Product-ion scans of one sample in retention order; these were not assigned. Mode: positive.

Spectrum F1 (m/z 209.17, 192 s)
strong (>30%): 163.02 167.96 190.97
medium (5-30%): 69.00 86.86 104.90 111.17 119.06 120.95 125.02 127.22 130.70 149.14 157.14 164.96 166.98 171.02 173.14 181.13 185.01 188.16 188.94 191.67 192.18 195.21 209.06
weak (<5%): 97.08 102.99 145.13 146.87 150.00 151.07 166.03 168.84 181.87 193.30

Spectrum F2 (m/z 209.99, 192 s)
strong (>30%): 168.91 192.99
medium (5-30%): 126.97 149.11 153.16 154.07 164.18 165.04 167.12 173.93 182.10 183.17 189.59 191.07 192.06 194.30 210.15
weak (<5%): 68.79 85.09 99.88 109.01 110.97 119.98 127.61 128.39 135.06 138.00 139.14 150.25 166.15 167.86 170.45 171.40 173.05 180.16 180.99

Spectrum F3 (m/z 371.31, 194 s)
strong (>30%): 129.05 146.96 240.73 258.98
medium (5-30%): 110.91 184.12 239.28 256.79 267.23 291.13 291.96 308.09 313.78 323.80 327.08 328.11 333.16 353.35 355.12 363.28
weak (<5%): 187.04 191.25 245.92 266.55 286.83 312.19 325.29 330.80 336.08

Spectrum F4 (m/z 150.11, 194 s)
strong (>30%): 129.38 131.93 132.89
medium (5-30%): 105.78 138.23 149.98
weak (<5%): 87.97 104.08 109.14 122.86

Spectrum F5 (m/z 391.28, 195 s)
strong (>30%): 149.05 149.94 347.16 374.74
medium (5-30%): 121.09 151.11 157.31 167.11 168.04 168.81 201.22 219.21 261.87 280.05 281.25 288.85 306.76 328.88 332.86 345.20 352.14 355.10 356.93 371.28 375.97
weak (<5%): 206.11 278.62 319.25 351.44 357.79 375.39

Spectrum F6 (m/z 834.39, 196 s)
strong (>30%): 327.25 513.36 786.39 792.25 816.25
medium (5-30%): 269.04 287.06 355.33 357.29 426.20 443.86 567.28 780.61 816.79
weak (<5%): 314.17 656.42

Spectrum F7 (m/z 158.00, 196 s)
strong (>30%): 106.84 116.87 158.04
medium (5-30%): 101.95
weak (<5%): 116.05 139.96 140.97

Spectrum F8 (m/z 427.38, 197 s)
strong (>30%): 269.10 287.00
medium (5-30%): 129.04 141.05 338.26
weak (<5%): 146.98 148.95 251.27 262.18 307.04 313.05 321.16 322.20 323.09 349.20 366.55 380.78 381.28 385.84 386.97 391.12 408.88 410.20 427.53

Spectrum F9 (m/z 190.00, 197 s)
strong (>30%): 144.07 148.98 171.96 172.95
medium (5-30%): 81.12 84.99 98.20 114.84 118.19 118.98 141.79 143.31 144.88 145.94 147.94 154.16 155.20 158.01 161.15 166.95 169.33 171.15 189.93
weak (<5%): 68.79 102.86 116.11 128.95 130.05 131.37 133.04 138.21 147.18 156.27 159.04 162.28 175.20

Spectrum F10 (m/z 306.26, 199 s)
strong (>30%): 269.78 288.92
medium (5-30%): 217.03 252.86 287.97
weak (<5%): 145.00 175.19 205.24 222.90 241.49 246.08 263.13 264.94 270.82 284.50 289.60

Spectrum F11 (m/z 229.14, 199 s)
strong (>30%): 128.97 211.00
medium (5-30%): 146.93 183.11 187.79 193.02 211.93
weak (<5%): 70.93 80.89 83.02 97.03 100.86 109.02 111.03 112.82 116.63 123.23 125.09 141.02 142.08 142.89 151.09 154.93 156.18 163.33 166.90 184.18 184.97 186.09 186.85 199.19 201.01 217.30 218.80 229.09

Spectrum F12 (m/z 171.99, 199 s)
strong (>30%): 88.89 125.90
medium (5-30%): 71.88 89.93 115.98 145.01 153.94 155.00 172.04
weak (<5%): 72.96 104.11 127.12 128.09 129.01 129.98 130.91 141.53 144.07 151.30 160.54

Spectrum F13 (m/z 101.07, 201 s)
strong (>30%): 58.98 59.85 82.91
medium (5-30%): 54.84 57.77 73.00 73.87 84.00
weak (<5%): 55.91 72.04 100.80

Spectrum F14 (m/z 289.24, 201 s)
strong (>30%): 144.88 199.22 247.93 270.97
medium (5-30%): 156.38 159.13 164.98 170.84 176.88 194.91 199.91 202.20 205.04 214.18 217.96 233.20 234.35 242.51 243.04 245.99 252.57 253.25 254.47 260.22 271.82 289.33
weak (<5%): 147.20 173.05 178.08 231.08 250.67 256.83 264.72

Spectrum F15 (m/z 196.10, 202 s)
strong (>30%): 154.91 178.90 196.14
medium (5-30%): 83.86 89.13 119.20 137.91 149.16 149.96 151.11 153.14 154.09 160.97 167.97 173.11 175.01 177.96
weak (<5%): 78.84 80.91 82.06 95.02 95.92 98.11 104.84 107.09 109.79 111.98 116.05 123.97 125.16 134.29 135.02 151.93 159.88 169.18 175.66

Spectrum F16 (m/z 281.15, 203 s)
strong (>30%): 182.02 235.12
medium (5-30%): 136.08 224.92 239.16 239.90 245.19 263.00 263.95
weak (<5%): 111.10 139.97 162.93 165.08 166.86 168.87 178.87 199.35 203.03 209.20 209.97 211.13 218.20 220.67 222.17 222.90 227.08 232.03 242.99 247.34 253.11 280.92

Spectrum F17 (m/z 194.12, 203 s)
strong (>30%): 152.86
medium (5-30%): 135.00 166.01 176.03 177.03 194.11
weak (<5%): 57.94 99.98 116.95 121.05 130.04 136.12 138.16 148.04 149.87 150.96 151.91 157.60 159.08 164.25 167.14 171.00 173.64

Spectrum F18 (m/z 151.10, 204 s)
strong (>30%): 88.91 132.93
medium (5-30%): 106.98 109.86 129.91
weak (<5%): 62.85 86.91 109.16 111.06 123.08 129.34 130.60 134.14 138.90 151.03

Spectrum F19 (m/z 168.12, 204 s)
strong (>30%): 149.89 151.01
medium (5-30%): 112.05 125.87 126.84 141.12 167.85
weak (<5%): 82.97 110.81 119.94 120.89 122.01 140.03 147.58

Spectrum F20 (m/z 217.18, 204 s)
strong (>30%): 72.98 127.05 144.88 155.02 171.09 172.98 174.91 175.88 199.02
medium (5-30%): 98.86 107.23 129.96 146.85 161.13 164.13 171.98 180.90 184.92 188.98 200.23 202.56 208.15 216.99
weak (<5%): 68.82 77.11 81.00 83.03 84.95 88.96 90.00 96.78 100.88 119.00 157.28 178.45 193.65

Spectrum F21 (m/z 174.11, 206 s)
strong (>30%): 131.84 132.94 156.03 156.92 174.09
medium (5-30%): 114.03 115.08 117.98 127.81 129.04 130.10 131.09 138.23 140.07 146.15
weak (<5%): 58.88 70.86 83.62 84.78 88.12 92.04 99.73 102.42 103.97 104.79 116.00 121.71 139.10 146.82 152.50 153.59 162.53

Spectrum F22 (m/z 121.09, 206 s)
strong (>30%): 88.89 102.91
medium (5-30%): 58.88
weak (<5%): 100.43 109.26

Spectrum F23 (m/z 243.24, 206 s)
strong (>30%): 198.15
medium (5-30%): 182.76 197.09 202.20 225.25
weak (<5%): 114.98 118.23 122.98 126.88 139.15 159.16 162.98 167.37 185.99 199.15 201.57 202.90 212.63 222.46 226.24 233.70 242.95

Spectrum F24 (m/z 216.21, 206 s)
strong (>30%): 169.90 174.86 198.08 199.02
medium (5-30%): 75.00 96.10 117.84 121.85 127.02 159.57 165.99 170.97 172.12 172.98 174.01 200.98 215.90
weak (<5%): 86.00 97.78 98.94 101.08 106.03 108.08 119.14 125.00 133.14 137.00 145.08 146.13 155.08 156.21 165.03 179.91 189.21 197.03 207.65

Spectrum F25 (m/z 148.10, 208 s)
strong (>30%): 127.65 129.97 130.95 148.02
medium (5-30%): 69.92 88.07 89.96 102.02 103.00 103.89 106.91 112.99 115.08 116.11 120.86 124.94 136.01 139.01 145.39
weak (<5%): 86.05 87.03 88.96 104.94 119.97

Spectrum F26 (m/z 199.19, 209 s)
strong (>30%): 157.92 199.11
medium (5-30%): 83.03 97.04 108.06 111.02 181.00
weak (<5%): 66.98 69.05 69.95 70.90 80.95 81.53 83.90 85.89 92.87 95.05 96.10 98.08 100.19 112.05 114.20 114.96 121.09 122.08 129.09 139.41 140.07 143.05 149.05 152.98 155.07 157.06 162.95 175.89 190.12

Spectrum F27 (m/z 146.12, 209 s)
strong (>30%): 103.88 118.01 128.02 129.07 137.05 145.98
medium (5-30%): 61.92 73.98 85.03 100.14 101.13 101.85 115.87 124.93 125.46 126.00 133.78
weak (<5%): 58.78 87.20 102.95 104.95 109.61 111.13 112.87 113.46 122.17 143.03

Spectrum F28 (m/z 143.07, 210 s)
strong (>30%): 98.97 101.86 124.91 143.02
medium (5-30%): 70.83 83.02 97.11 100.09 101.03 111.06 114.95 122.60 126.01 131.15
weak (<5%): 67.01 71.94 83.87 86.20 95.01 95.77 97.99 109.81 111.95 115.48 122.08 127.95 139.87

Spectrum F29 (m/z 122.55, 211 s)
strong (>30%): 89.95 93.93 103.96
medium (5-30%): 58.90 59.89 88.87 101.34 102.04 105.02 122.89
weak (<5%): 79.82 80.84 82.28 86.07 86.92 88.14 92.03 93.33 95.05 106.05 110.62

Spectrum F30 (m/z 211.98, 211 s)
strong (>30%): 170.10 170.89 193.10 193.99 195.17 212.12
medium (5-30%): 93.91 97.96 111.10 113.97 119.06 136.23 150.84 152.10 153.06 155.20 158.97 160.88 165.08 167.08 167.92 175.94 178.06 184.26 184.89 188.88 200.16
weak (<5%): 107.21 122.00 133.00 134.21 149.15 150.02 168.92 180.09 196.00

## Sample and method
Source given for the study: sea water
MS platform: TSQ Vantage (Thermo Scientific)
Method: reverse phase LC, TSQ Vantage SRM, ESI
Setting: coastal bay, surface water
Material: surface seawater
Dataset: MetaboLights MTBLS293 - GNPS Metabolites from surface seawater collected in Narragansett Bay
Tags: sea water
